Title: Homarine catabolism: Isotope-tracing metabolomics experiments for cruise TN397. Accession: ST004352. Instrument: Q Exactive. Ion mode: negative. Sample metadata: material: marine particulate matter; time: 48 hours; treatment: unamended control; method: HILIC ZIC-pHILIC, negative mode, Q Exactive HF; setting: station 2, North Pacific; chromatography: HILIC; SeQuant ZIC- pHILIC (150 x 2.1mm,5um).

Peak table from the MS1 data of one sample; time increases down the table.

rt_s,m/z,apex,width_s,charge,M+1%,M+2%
658,257.939,1.9e5,6,-,-,-
658,79.956,1.9e5,11,-,-,-
658,159.905,1.1e5,4,-,-,-
658,99.019,1.1e5,11,-,-,-
658,108.936,9.3e4,9,-,-,-
658,132.953,9.1e4,20,-,-,-
658,247.041,8.0e4,14,-,-,-
658,74.961,6.7e4,19,-,-,-
658,259.936,6.0e4,8,-,-,-
659,134.894,5.4e5,10,-,-,-
659,210.932,3.6e5,10,-,-,-
659,61.017,3.4e5,13,-,-,-
659,136.891,1.9e5,8,-,-,-
659,181.966,9.2e4,7,-,-,-
659,61.036,8.0e4,10,-,-,-
659,96.918,6.7e4,13,-,-,-
659,132.899,5.5e4,6,-,-,-
659,97.018,4.5e4,22,-,-,-
660,209.934,1.5e5,5,-,-,-
660,249.022,7.8e4,6,-,-,-
660,167.836,6.9e4,11,-,-,-
660,199.964,6.8e4,6,-,-,-
660,135.894,6.3e4,9,-,-,-
660,211.931,5.2e4,7,-,-,-
661,181.071,6.7e4,19,-,-,-
661,125.006,6.2e4,13,-,-,-
661,181.997,5.3e4,6,-,-,-
661,61.037,4.8e4,11,-,-,-
662,330.062,1.2e5,11,-,-,-
662,169.833,6.2e4,9,-,-,-
662,152.971,5.3e4,25,-,-,-
662,170.833,5.0e4,9,-,-,-
662,171.831,4.8e4,7,-,-,-
663,163.987,5.7e4,7,-,-,-
663,146.035,5.0e4,12,-,-,-
664,128.032,5.4e5,13,-,-,-
664,166.054,4.5e5,75,-,-,-
664,140.046,4.4e4,22,-,-,-
665,297.973,6.7e4,6,-,-,-
665,158.046,4.9e4,8,-,-,-
